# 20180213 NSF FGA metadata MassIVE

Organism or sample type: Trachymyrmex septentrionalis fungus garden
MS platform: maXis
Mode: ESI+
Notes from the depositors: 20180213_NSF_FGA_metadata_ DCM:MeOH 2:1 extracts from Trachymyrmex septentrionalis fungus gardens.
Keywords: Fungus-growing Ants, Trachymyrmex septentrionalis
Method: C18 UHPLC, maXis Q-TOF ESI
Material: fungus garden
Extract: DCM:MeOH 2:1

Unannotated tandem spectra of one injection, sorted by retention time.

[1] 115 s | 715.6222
207.054, int 19 | 290.045, int 12 | 404.124, int 10 | 405.112, int 100 | 405.182, int 18
405.710, int 13 | 406.103, int 13 | 407.113, int 21 | 501.100, int 10 | 622.073, int 13

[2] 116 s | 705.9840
332.092, int 11 | 333.947, int 13 | 341.051, int 16 | 366.999, int 15 | 483.152, int 12
622.114, int 11 | 643.195, int 12 | 643.998, int 100 | 652.812, int 12 | 705.991, int 60

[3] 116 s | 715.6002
226.030, int 13 | 228.032, int 15 | 404.143, int 14 | 405.060, int 43 | 405.116, int 100
405.155, int 44 | 405.192, int 17 | 414.105, int 13 | 523.857, int 14 | 638.583, int 13

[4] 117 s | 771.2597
380.049, int 28 | 398.081, int 100 | 455.092, int 26 | 599.116, int 25 | 599.158, int 38
743.194, int 31 | 744.243, int 24 | 753.187, int 25 | 753.242, int 30 | 754.229, int 30

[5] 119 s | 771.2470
370.096, int 11 | 398.090, int 32 | 543.131, int 10 | 599.147, int 23 | 616.198, int 9
725.240, int 9 | 743.272, int 10 | 753.250, int 13 | 754.232, int 10 | 771.243, int 100

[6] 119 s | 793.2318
171.037, int 8 | 171.101, int 11 | 304.090, int 8 | 306.692, int 7 | 328.874, int 7
512.137, int 9 | 772.260, int 9 | 791.250, int 12 | 791.318, int 8 | 793.232, int 100

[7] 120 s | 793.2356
171.096, int 13 | 206.097, int 10 | 279.112, int 7 | 389.071, int 6 | 485.085, int 6
538.130, int 8 | 693.923, int 6 | 733.252, int 6 | 790.836, int 7 | 793.242, int 100

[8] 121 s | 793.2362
171.098, int 20 | 237.034, int 13 | 312.075, int 13 | 331.070, int 12 | 404.048, int 12
414.083, int 14 | 429.048, int 15 | 513.123, int 20 | 730.265, int 13 | 793.238, int 100

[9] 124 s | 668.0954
351.975, int 2 | 477.956, int 3 | 478.052, int 3 | 539.978, int 6 | 540.045, int 3
622.016, int 100 | 622.122, int 42 | 623.014, int 14 | 623.983, int 2 | 624.108, int 2

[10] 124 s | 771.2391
398.134, int 13 | 398.172, int 13 | 598.208, int 11 | 599.167, int 17 | 622.110, int 13
723.231, int 11 | 753.221, int 19 | 753.445, int 11 | 769.242, int 13 | 771.228, int 100

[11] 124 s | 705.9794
397.180, int 16 | 461.962, int 18 | 580.555, int 16 | 583.024, int 23 | 602.014, int 52
644.013, int 100 | 644.126, int 17 | 644.978, int 20 | 645.089, int 20 | 705.989, int 35

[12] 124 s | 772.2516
295.148, int 28 | 398.083, int 39 | 409.052, int 34 | 599.216, int 32 | 644.009, int 36
735.203, int 38 | 743.237, int 29 | 753.193, int 36 | 754.203, int 63 | 772.260, int 100

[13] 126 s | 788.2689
166.048, int 16 | 266.090, int 14 | 397.040, int 14 | 405.046, int 16 | 406.100, int 15
617.130, int 14 | 726.191, int 13 | 769.222, int 15 | 771.226, int 100 | 772.233, int 25

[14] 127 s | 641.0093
290.999, int 27 | 371.971, int 15 | 517.917, int 20 | 537.203, int 19 | 540.000, int 23
602.018, int 100 | 602.968, int 15 | 603.008, int 17 | 603.050, int 22 | 612.749, int 16

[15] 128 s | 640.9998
326.019, int 30 | 409.068, int 33 | 582.037, int 35 | 602.020, int 100 | 602.117, int 31
603.028, int 98 | 604.016, int 28 | 618.967, int 28 | 624.975, int 30 | 640.992, int 36

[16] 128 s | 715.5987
199.092, int 4 | 203.070, int 5 | 267.043, int 4 | 345.093, int 4 | 390.079, int 4
390.099, int 5 | 404.103, int 6 | 405.104, int 100 | 406.112, int 13 | 414.104, int 12

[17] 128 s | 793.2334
234.081, int 7 | 319.103, int 6 | 414.111, int 7 | 535.048, int 5 | 622.051, int 6
674.189, int 6 | 790.726, int 5 | 790.793, int 7 | 791.230, int 12 | 793.239, int 100

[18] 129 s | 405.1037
150.992, int 77 | 165.037, int 71 | 201.039, int 65 | 250.016, int 97 | 260.043, int 93
268.011, int 74 | 285.070, int 71 | 302.082, int 94 | 320.106, int 69 | 391.079, int 100

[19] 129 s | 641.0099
249.139, int 32 | 408.805, int 29 | 436.062, int 30 | 457.237, int 34 | 464.121, int 23
540.011, int 24 | 540.771, int 25 | 555.031, int 40 | 602.023, int 100 | 603.026, int 49

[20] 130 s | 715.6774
390.095, int 11 | 390.207, int 6 | 404.100, int 7 | 405.104, int 100 | 405.183, int 17
405.241, int 7 | 406.096, int 13 | 407.123, int 7 | 414.109, int 18 | 559.390, int 7

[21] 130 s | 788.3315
280.019, int 10 | 398.099, int 8 | 407.081, int 8 | 571.198, int 12 | 599.199, int 16
753.244, int 15 | 769.280, int 16 | 771.274, int 100 | 772.266, int 39 | 773.269, int 8

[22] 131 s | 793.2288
445.094, int 5 | 461.092, int 4 | 490.925, int 5 | 764.213, int 4 | 772.227, int 8
772.276, int 4 | 790.143, int 6 | 790.738, int 5 | 791.233, int 16 | 793.225, int 100

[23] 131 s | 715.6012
240.048, int 11 | 387.883, int 16 | 405.101, int 100 | 405.194, int 12 | 406.106, int 32
407.102, int 14 | 414.100, int 17 | 415.104, int 12 | 425.064, int 11 | 559.020, int 10

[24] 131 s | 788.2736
159.969, int 15 | 269.247, int 18 | 355.035, int 12 | 455.113, int 18 | 542.149, int 12
551.149, int 15 | 753.230, int 16 | 771.237, int 100 | 772.258, int 67 | 773.226, int 13

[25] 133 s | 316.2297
95.073, int 7 | 102.098, int 100 | 123.117, int 15 | 128.099, int 16 | 149.063, int 5
171.067, int 8 | 184.176, int 9 | 216.115, int 6 | 216.134, int 6 | 274.903, int 7

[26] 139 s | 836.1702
182.046, int 6 | 215.041, int 100 | 216.040, int 15 | 216.076, int 12 | 217.033, int 26
217.072, int 11 | 235.033, int 5 | 476.058, int 5 | 707.000, int 6 | 800.299, int 5

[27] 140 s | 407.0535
180.962, int 15 | 186.102, int 13 | 189.040, int 16 | 215.029, int 100 | 215.066, int 88
217.025, int 15 | 217.063, int 15 | 317.962, int 15 | 355.191, int 14 | 357.203, int 17

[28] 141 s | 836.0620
186.128, int 7 | 214.927, int 5 | 215.037, int 100 | 215.145, int 8 | 216.036, int 11
216.100, int 7 | 217.026, int 11 | 219.024, int 6 | 632.251, int 6 | 714.070, int 6

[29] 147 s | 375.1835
116.052, int 26 | 117.063, int 26 | 171.114, int 44 | 175.088, int 27 | 175.108, int 26
199.110, int 36 | 203.072, int 39 | 217.135, int 25 | 295.148, int 100 | 295.200, int 28

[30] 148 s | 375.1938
129.050, int 25 | 145.105, int 27 | 171.120, int 32 | 175.074, int 40 | 199.115, int 35
203.061, int 33 | 203.091, int 39 | 217.129, int 36 | 227.098, int 26 | 295.151, int 100

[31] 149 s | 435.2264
171.126, int 19 | 174.181, int 22 | 201.133, int 16 | 203.083, int 24 | 217.135, int 21
218.140, int 17 | 245.136, int 36 | 277.148, int 19 | 295.168, int 100 | 296.174, int 20

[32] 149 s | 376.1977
175.080, int 13 | 203.072, int 20 | 203.119, int 10 | 217.127, int 23 | 245.105, int 10
245.129, int 16 | 295.164, int 100 | 295.215, int 36 | 296.161, int 24 | 313.173, int 19

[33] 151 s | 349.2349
109.070, int 81 | 123.106, int 100 | 164.135, int 53 | 185.098, int 71 | 193.035, int 81
200.041, int 71 | 217.113, int 58 | 225.103, int 72 | 255.153, int 48 | 267.182, int 42

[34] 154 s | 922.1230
300.943, int 11 | 300.997, int 7 | 301.072, int 100 | 301.088, int 96 | 302.091, int 25
323.064, int 11 | 432.212, int 7 | 489.986, int 7 | 558.059, int 8 | 705.573, int 11

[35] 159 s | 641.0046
205.117, int 28 | 237.088, int 22 | 266.026, int 21 | 555.956, int 18 | 558.111, int 18
582.023, int 18 | 601.943, int 17 | 602.040, int 100 | 603.044, int 40 | 626.297, int 17

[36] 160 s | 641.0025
117.046, int 23 | 428.939, int 21 | 442.909, int 26 | 451.903, int 21 | 461.127, int 23
538.009, int 25 | 540.063, int 24 | 583.047, int 22 | 593.228, int 27 | 602.019, int 100

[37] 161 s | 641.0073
161.902, int 19 | 229.094, int 16 | 298.984, int 20 | 315.967, int 16 | 353.966, int 20
480.056, int 15 | 580.814, int 19 | 600.216, int 23 | 601.336, int 15 | 602.017, int 100

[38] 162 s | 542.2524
127.036, int 22 | 199.109, int 7 | 227.100, int 9 | 295.155, int 17 | 421.181, int 12
439.201, int 8 | 498.175, int 12 | 498.268, int 100 | 499.257, int 19 | 499.283, int 25

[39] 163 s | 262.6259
127.035, int 90 | 131.088, int 29 | 171.110, int 48 | 175.081, int 57 | 186.107, int 100
187.110, int 35 | 199.118, int 34 | 227.103, int 30 | 230.096, int 33 | 245.125, int 32

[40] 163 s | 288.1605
154.079, int 4 | 169.101, int 3 | 179.090, int 3 | 182.076, int 4 | 197.102, int 13
198.105, int 5 | 225.093, int 100 | 226.098, int 12 | 227.095, int 2

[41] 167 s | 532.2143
275.092, int 8 | 429.089, int 14 | 429.131, int 39 | 430.103, int 8 | 445.129, int 100
446.080, int 15 | 446.145, int 34 | 458.182, int 32 | 459.145, int 9 | 459.191, int 8

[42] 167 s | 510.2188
127.031, int 10 | 203.064, int 11 | 221.074, int 22 | 245.111, int 12 | 263.115, int 10
389.125, int 8 | 407.145, int 18 | 466.214, int 100 | 467.217, int 28 | 468.229, int 9

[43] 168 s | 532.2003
429.117, int 33 | 429.177, int 23 | 445.124, int 100 | 446.121, int 15 | 458.134, int 21
458.176, int 19 | 459.139, int 14 | 460.173, int 17 | 466.187, int 14 | 473.125, int 17

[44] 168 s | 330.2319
115.025, int 12 | 116.099, int 100 | 117.124, int 13 | 123.107, int 36 | 132.067, int 13
137.101, int 11 | 142.135, int 14 | 143.137, int 13 | 185.118, int 15 | 186.126, int 13

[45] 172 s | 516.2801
187.084, int 9 | 199.109, int 9 | 221.085, int 10 | 221.099, int 9 | 236.150, int 100
237.119, int 11 | 366.055, int 9 | 385.101, int 10 | 386.150, int 9 | 450.127, int 12

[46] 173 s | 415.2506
115.037, int 18 | 123.115, int 20 | 126.033, int 9 | 159.055, int 10 | 202.113, int 27
216.123, int 100 | 217.129, int 17 | 242.166, int 12 | 286.102, int 9 | 310.095, int 8

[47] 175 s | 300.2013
102.089, int 39 | 108.102, int 24 | 123.112, int 58 | 144.057, int 21 | 156.103, int 22
159.059, int 33 | 202.109, int 100 | 203.121, int 37 | 216.127, int 59 | 217.123, int 22

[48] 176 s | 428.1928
147.077, int 12 | 173.124, int 21 | 175.074, int 26 | 189.124, int 17 | 199.107, int 19
203.070, int 27 | 217.115, int 38 | 221.077, int 100 | 222.079, int 12 | 245.110, int 32

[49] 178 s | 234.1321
111.049, int 63 | 112.038, int 23 | 127.080, int 20 | 155.073, int 54 | 156.076, int 18
173.083, int 100 | 189.058, int 84 | 217.042, int 20 | 217.115, int 36 | 218.116, int 34

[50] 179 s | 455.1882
182.117, int 10 | 186.097, int 10 | 206.147, int 9 | 223.083, int 12 | 239.028, int 15
239.084, int 100 | 263.091, int 9 | 319.074, int 11 | 323.083, int 13 | 338.159, int 13

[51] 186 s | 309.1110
114.129, int 100 | 120.041, int 20 | 130.052, int 86 | 162.015, int 27 | 167.072, int 19
185.083, int 23 | 186.047, int 25 | 192.079, int 20 | 231.014, int 18 | 248.056, int 24

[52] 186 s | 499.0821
141.025, int 17 | 167.052, int 23 | 177.062, int 23 | 178.068, int 84 | 216.056, int 29
231.007, int 58 | 234.059, int 23 | 234.067, int 25 | 269.088, int 100 | 406.142, int 26

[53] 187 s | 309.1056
114.099, int 25 | 114.123, int 28 | 120.046, int 52 | 130.050, int 100 | 170.995, int 19
185.081, int 18 | 192.057, int 29 | 204.057, int 20 | 248.046, int 22 | 297.131, int 18

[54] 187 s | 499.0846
113.038, int 15 | 141.031, int 18 | 178.062, int 74 | 179.060, int 34 | 194.074, int 35
205.056, int 23 | 231.013, int 39 | 263.095, int 20 | 269.071, int 100 | 406.125, int 37

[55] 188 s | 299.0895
114.087, int 31 | 132.104, int 100 | 133.103, int 9 | 145.054, int 10 | 165.979, int 13
178.061, int 8 | 194.007, int 57 | 202.109, int 30 | 216.121, int 10 | 217.109, int 10

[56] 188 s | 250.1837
103.052, int 7 | 108.063, int 5 | 121.063, int 100 | 122.069, int 16 | 129.034, int 5
151.026, int 5 | 151.076, int 72 | 152.074, int 7 | 203.055, int 6 | 216.021, int 5

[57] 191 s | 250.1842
103.052, int 15 | 121.069, int 100 | 127.038, int 15 | 137.133, int 10 | 141.965, int 11
151.078, int 35 | 157.099, int 14 | 158.057, int 11 | 170.099, int 11 | 180.047, int 14

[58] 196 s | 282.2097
107.078, int 29 | 117.062, int 39 | 118.075, int 32 | 119.081, int 42 | 131.085, int 75
131.104, int 29 | 133.103, int 54 | 163.115, int 33 | 173.131, int 100 | 264.187, int 82

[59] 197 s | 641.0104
185.091, int 17 | 191.084, int 17 | 223.146, int 26 | 313.169, int 16 | 363.096, int 15
520.001, int 15 | 542.008, int 16 | 602.023, int 100 | 603.012, int 21 | 604.966, int 15

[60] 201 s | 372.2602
197.085, int 35 | 197.116, int 23 | 207.102, int 21 | 209.118, int 41 | 225.092, int 43
225.115, int 74 | 237.097, int 100 | 238.116, int 31 | 255.123, int 30 | 354.178, int 31

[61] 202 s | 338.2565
100.117, int 82 | 114.131, int 27 | 120.091, int 68 | 175.103, int 27 | 175.122, int 72
233.177, int 100 | 261.175, int 23 | 271.181, int 30 | 288.220, int 38 | 298.114, int 23

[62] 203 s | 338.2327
100.110, int 75 | 101.117, int 25 | 120.082, int 91 | 142.094, int 26 | 158.093, int 21
175.123, int 67 | 233.166, int 100 | 271.156, int 22 | 271.189, int 27 | 288.202, int 28

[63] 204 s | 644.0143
153.052, int 27 | 185.099, int 100 | 189.967, int 43 | 256.130, int 24 | 288.101, int 25
316.070, int 27 | 328.768, int 27 | 336.041, int 27 | 357.916, int 24 | 523.240, int 24

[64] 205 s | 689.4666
114.128, int 100 | 175.114, int 13 | 185.108, int 8 | 288.213, int 12 | 289.194, int 17
290.200, int 12 | 402.272, int 36 | 403.282, int 8 | 515.364, int 31 | 602.014, int 8

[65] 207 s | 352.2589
100.116, int 37 | 114.088, int 25 | 114.127, int 100 | 115.127, int 26 | 120.079, int 43
175.115, int 46 | 233.164, int 45 | 243.151, int 25 | 275.204, int 36 | 303.214, int 37

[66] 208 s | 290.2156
95.037, int 10 | 107.029, int 17 | 164.117, int 16 | 165.972, int 53 | 184.000, int 27
184.983, int 10 | 190.123, int 51 | 191.125, int 11 | 208.127, int 100 | 209.129, int 12

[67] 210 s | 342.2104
114.135, int 59 | 119.052, int 10 | 120.089, int 21 | 169.119, int 8 | 175.133, int 10
185.114, int 10 | 197.101, int 9 | 225.099, int 100 | 226.119, int 8 | 233.185, int 10

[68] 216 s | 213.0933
141.068, int 27 | 142.073, int 43 | 152.059, int 86 | 157.059, int 42 | 165.067, int 78
166.063, int 27 | 166.100, int 30 | 167.098, int 33 | 170.070, int 100 | 171.080, int 29

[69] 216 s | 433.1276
99.066, int 6 | 177.034, int 21 | 192.065, int 89 | 193.067, int 13 | 220.063, int 16
220.092, int 8 | 221.059, int 11 | 248.056, int 100 | 249.061, int 16 | 249.081, int 12

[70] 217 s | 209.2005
105.062, int 10 | 117.083, int 10 | 127.119, int 100 | 128.118, int 9 | 128.131, int 14
161.015, int 8 | 164.160, int 8 | 167.147, int 9 | 169.078, int 9 | 169.116, int 13

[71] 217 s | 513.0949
178.070, int 98 | 183.032, int 31 | 205.058, int 100 | 206.062, int 37 | 231.008, int 85
231.034, int 65 | 233.062, int 32 | 234.059, int 60 | 283.086, int 99 | 388.239, int 39

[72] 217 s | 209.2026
125.102, int 4 | 127.115, int 19 | 128.128, int 5 | 129.080, int 3 | 145.973, int 4
153.068, int 3 | 177.113, int 3 | 179.120, int 4 | 193.103, int 3 | 209.199, int 100

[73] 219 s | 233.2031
109.103, int 4 | 135.044, int 4 | 143.084, int 9 | 151.126, int 82 | 152.120, int 12
153.144, int 5 | 173.085, int 4 | 189.127, int 5 | 217.113, int 4 | 233.202, int 100

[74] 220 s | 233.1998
129.055, int 3 | 143.060, int 6 | 144.076, int 3 | 151.121, int 60 | 152.129, int 8
153.116, int 3 | 156.995, int 3 | 165.016, int 3 | 186.108, int 3 | 233.202, int 100

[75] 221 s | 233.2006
135.073, int 15 | 138.970, int 8 | 143.072, int 15 | 147.045, int 10 | 151.127, int 100
152.130, int 16 | 153.128, int 9 | 159.021, int 8 | 198.992, int 8 | 217.136, int 11

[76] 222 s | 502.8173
133.085, int 100 | 144.082, int 15 | 175.100, int 15 | 177.116, int 31 | 268.105, int 15
295.163, int 17 | 343.153, int 16 | 349.654, int 16 | 352.107, int 16 | 415.298, int 16

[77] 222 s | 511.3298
102.071, int 22 | 133.086, int 100 | 177.112, int 67 | 221.149, int 42 | 322.115, int 21
376.741, int 23 | 377.732, int 29 | 463.265, int 22 | 508.341, int 22 | 509.318, int 28

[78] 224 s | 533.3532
133.090, int 100 | 134.092, int 12 | 144.083, int 24 | 155.103, int 28 | 177.105, int 34
177.125, int 26 | 221.149, int 25 | 265.181, int 14 | 284.178, int 14 | 331.200, int 12

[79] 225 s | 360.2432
100.113, int 50 | 114.129, int 100 | 120.086, int 38 | 128.109, int 24 | 156.107, int 21
174.095, int 22 | 175.121, int 75 | 233.168, int 44 | 259.136, int 25 | 302.222, int 48

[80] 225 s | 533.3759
102.073, int 20 | 133.092, int 100 | 177.113, int 34 | 210.126, int 22 | 231.021, int 70
234.070, int 67 | 269.207, int 19 | 287.051, int 53 | 424.123, int 25 | 451.095, int 21

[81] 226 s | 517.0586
132.052, int 23 | 153.031, int 23 | 177.068, int 22 | 178.049, int 35 | 178.068, int 69
205.071, int 21 | 231.027, int 100 | 234.076, int 37 | 287.058, int 59 | 289.049, int 44

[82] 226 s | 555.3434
102.064, int 17 | 131.084, int 23 | 133.091, int 100 | 146.086, int 20 | 177.104, int 30
199.130, int 17 | 221.148, int 20 | 265.157, int 22 | 283.189, int 18 | 312.197, int 19

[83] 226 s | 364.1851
107.076, int 20 | 197.092, int 23 | 197.125, int 39 | 213.046, int 21 | 213.075, int 45
213.102, int 86 | 214.089, int 29 | 225.052, int 21 | 225.100, int 100 | 226.100, int 20

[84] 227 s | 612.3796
157.096, int 25 | 204.089, int 20 | 226.109, int 31 | 269.149, int 20 | 289.141, int 63
372.212, int 24 | 400.208, int 67 | 453.262, int 23 | 471.275, int 69 | 499.278, int 100

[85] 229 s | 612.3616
204.079, int 46 | 289.134, int 92 | 372.193, int 43 | 400.190, int 91 | 400.224, int 61
453.289, int 32 | 471.255, int 100 | 471.296, int 76 | 499.238, int 100 | 499.299, int 57

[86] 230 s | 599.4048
122.082, int 30 | 133.085, int 100 | 133.114, int 48 | 134.121, int 38 | 166.098, int 40
177.090, int 29 | 177.114, int 30 | 177.147, int 34 | 221.175, int 37 | 415.258, int 30

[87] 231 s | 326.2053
167.086, int 27 | 185.094, int 14 | 195.091, int 13 | 197.082, int 13 | 203.069, int 12
211.073, int 11 | 213.092, int 100 | 214.101, int 36 | 221.144, int 12 | 244.061, int 21

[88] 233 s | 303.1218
107.036, int 12 | 119.886, int 14 | 136.076, int 38 | 137.076, int 11 | 145.105, int 13
163.105, int 11 | 237.133, int 12 | 241.116, int 25 | 283.105, int 12 | 303.118, int 100

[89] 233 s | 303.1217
122.029, int 42 | 136.080, int 91 | 151.044, int 54 | 153.013, int 53 | 160.202, int 49
167.996, int 100 | 177.009, int 43 | 197.096, int 43 | 241.113, int 62 | 242.129, int 48

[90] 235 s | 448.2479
100.112, int 13 | 107.051, int 22 | 133.087, int 7 | 196.081, int 10 | 197.105, int 8
237.097, int 13 | 313.119, int 30 | 314.118, int 12 | 331.132, int 100 | 332.133, int 18

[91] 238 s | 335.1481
96.013, int 100 | 109.071, int 98 | 144.079, int 99 | 155.028, int 93 | 159.195, int 87
168.179, int 92 | 188.113, int 88 | 243.031, int 92 | 270.086, int 87 | 324.201, int 87

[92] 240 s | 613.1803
121.046, int 38 | 130.051, int 37 | 136.041, int 100 | 138.055, int 39 | 164.032, int 38
186.055, int 45 | 204.067, int 62 | 216.132, int 35 | 249.090, int 28 | 311.074, int 41

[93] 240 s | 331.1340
107.033, int 35 | 107.050, int 100 | 108.050, int 23 | 144.096, int 21 | 149.059, int 22
165.066, int 30 | 209.095, int 22 | 219.084, int 20 | 237.083, int 39 | 331.134, int 21

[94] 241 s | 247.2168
129.068, int 6 | 131.087, int 20 | 143.080, int 9 | 151.041, int 8 | 159.112, int 6
165.141, int 97 | 166.150, int 13 | 173.135, int 7 | 186.106, int 6 | 247.219, int 100

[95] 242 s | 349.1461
107.055, int 100 | 129.079, int 79 | 157.084, int 61 | 171.126, int 78 | 175.083, int 79
203.092, int 74 | 209.112, int 60 | 225.108, int 57 | 237.111, int 72 | 313.143, int 72

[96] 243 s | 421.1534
169.098, int 24 | 179.078, int 10 | 197.100, int 55 | 198.105, int 15 | 225.096, int 100
226.098, int 26 | 270.063, int 25 | 376.070, int 12 | 376.104, int 17 | 377.090, int 12

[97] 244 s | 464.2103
336.082, int 100 | 337.080, int 27 | 351.096, int 33 | 351.155, int 26 | 382.127, int 60
418.131, int 57 | 418.182, int 49 | 419.117, int 29 | 419.149, int 30 | 434.223, int 25

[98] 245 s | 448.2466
100.108, int 20 | 192.053, int 19 | 237.060, int 43 | 237.084, int 100 | 237.119, int 39
248.052, int 51 | 249.092, int 21 | 313.109, int 26 | 331.127, int 95 | 332.120, int 25

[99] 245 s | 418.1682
225.090, int 4 | 308.027, int 4 | 308.087, int 34 | 309.088, int 4 | 335.952, int 2
336.020, int 7 | 336.085, int 100 | 336.148, int 6 | 337.086, int 23 | 338.089, int 5

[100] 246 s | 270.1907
147.080, int 36 | 147.104, int 13 | 169.113, int 10 | 207.112, int 12 | 219.132, int 9
222.041, int 15 | 225.127, int 100 | 225.178, int 19 | 226.106, int 14 | 226.130, int 14

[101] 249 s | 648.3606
144.088, int 3 | 281.728, int 3 | 293.173, int 3 | 310.172, int 3 | 333.714, int 2
418.177, int 3 | 520.327, int 3 | 620.344, int 3 | 620.460, int 3 | 648.363, int 100

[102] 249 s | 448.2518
100.114, int 29 | 107.053, int 69 | 121.070, int 16 | 206.157, int 61 | 206.187, int 22
225.098, int 100 | 225.137, int 21 | 237.109, int 30 | 331.141, int 22 | 343.212, int 16

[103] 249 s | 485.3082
114.130, int 100 | 203.081, int 16 | 221.075, int 18 | 245.105, int 15 | 282.136, int 18
288.245, int 16 | 289.224, int 14 | 302.198, int 15 | 374.231, int 25 | 374.276, int 23

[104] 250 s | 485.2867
114.123, int 100 | 115.145, int 34 | 221.081, int 27 | 233.146, int 19 | 263.145, int 29
304.161, int 23 | 374.233, int 33 | 374.254, int 28 | 374.283, int 33 | 402.305, int 21

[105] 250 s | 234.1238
142.055, int 12 | 150.132, int 7 | 156.074, int 100 | 157.076, int 17 | 157.105, int 16
218.098, int 13 | 218.123, int 8 | 219.085, int 9 | 219.119, int 15 | 220.135, int 7

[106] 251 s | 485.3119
114.135, int 100 | 133.091, int 26 | 203.074, int 26 | 221.076, int 30 | 245.096, int 22
288.190, int 32 | 374.139, int 32 | 374.210, int 25 | 374.264, int 23 | 455.228, int 28

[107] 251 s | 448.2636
107.052, int 31 | 213.096, int 100 | 225.099, int 91 | 241.091, int 41 | 281.090, int 29
285.167, int 41 | 287.213, int 29 | 331.150, int 41 | 332.145, int 42 | 366.088, int 31

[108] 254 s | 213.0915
134.000, int 20 | 136.002, int 6 | 152.065, int 12 | 153.976, int 56 | 154.971, int 6
165.068, int 7 | 170.085, int 8 | 171.078, int 8 | 181.968, int 100 | 182.968, int 10

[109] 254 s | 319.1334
107.047, int 58 | 119.047, int 36 | 137.056, int 14 | 137.076, int 22 | 180.106, int 11
213.081, int 100 | 213.114, int 39 | 214.090, int 23 | 225.087, int 45 | 225.130, int 14

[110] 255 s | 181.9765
106.077, int 10 | 107.048, int 21 | 109.026, int 11 | 110.009, int 17 | 111.000, int 14
132.996, int 23 | 134.008, int 65 | 152.003, int 11 | 152.048, int 10 | 153.980, int 100

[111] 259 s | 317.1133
117.072, int 29 | 129.073, int 43 | 131.089, int 34 | 142.076, int 30 | 143.077, int 56
156.089, int 34 | 171.118, int 100 | 173.133, int 26 | 207.092, int 37 | 227.105, int 30

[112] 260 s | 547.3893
114.122, int 100 | 115.135, int 11 | 236.089, int 11 | 261.209, int 13 | 289.190, int 31
402.237, int 12 | 402.315, int 14 | 420.292, int 8 | 491.125, int 11 | 494.007, int 8

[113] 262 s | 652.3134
114.119, int 3 | 128.054, int 3 | 390.237, int 3 | 481.206, int 4 | 520.318, int 4
594.362, int 5 | 616.348, int 4 | 648.918, int 4 | 649.436, int 3 | 652.308, int 100

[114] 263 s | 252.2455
116.004, int 7 | 125.101, int 19 | 125.116, int 24 | 170.175, int 12 | 171.177, int 8
176.088, int 7 | 187.027, int 8 | 191.175, int 10 | 207.182, int 9 | 252.244, int 100

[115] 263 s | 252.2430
119.037, int 5 | 125.109, int 29 | 131.048, int 5 | 134.103, int 4 | 152.059, int 5
161.057, int 5 | 170.165, int 23 | 176.062, int 4 | 215.089, int 5 | 252.244, int 100

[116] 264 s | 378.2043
197.127, int 13 | 202.079, int 22 | 215.085, int 100 | 216.085, int 37 | 217.096, int 68
218.103, int 12 | 233.083, int 11 | 243.084, int 15 | 261.053, int 12 | 261.085, int 24

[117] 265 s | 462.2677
119.047, int 17 | 136.080, int 26 | 151.073, int 36 | 213.087, int 25 | 218.167, int 15
225.097, int 28 | 237.090, int 39 | 250.184, int 24 | 331.137, int 100 | 332.142, int 22

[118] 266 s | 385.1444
119.052, int 12 | 135.086, int 14 | 136.070, int 51 | 137.064, int 23 | 145.101, int 15
173.028, int 10 | 173.094, int 12 | 218.158, int 100 | 219.154, int 12 | 286.030, int 14
